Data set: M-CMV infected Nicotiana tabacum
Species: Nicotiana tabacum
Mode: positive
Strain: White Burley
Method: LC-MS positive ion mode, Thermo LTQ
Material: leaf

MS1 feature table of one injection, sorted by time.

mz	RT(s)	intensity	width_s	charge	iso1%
80.2	388	1.5e4	23	-	-
286.2	388	1.4e4	13	-	-
90.1	388	4.1e4	28	-	-
246.0	388	1.5e4	10	-	-
116.0	388	7.0e4	23	-	-
305.1	388	2.1e4	34	-	-
92.0	390	2.4e4	38	-	-
194.0	391	3.3e4	25	-	-
287.0	391	3.3e4	41	-	-
266.1	396	1.4e4	24	-	-
82.8	397	3.3e4	25	-	-
211.0	398	1.8e4	37	-	-
209.9	402	6.2e4	33	-	-
95.3	408	1.5e4	5	-	-
236.0	412	1.7e4	6	-	-
209.2	413	2.1e4	11	-	-
295.1	417	2.1e4	13	-	-
295.5	419	3.6e4	10	-	-
303.5	427	1.3e4	6	-	-
295.1	435	1.9e4	7	-	-
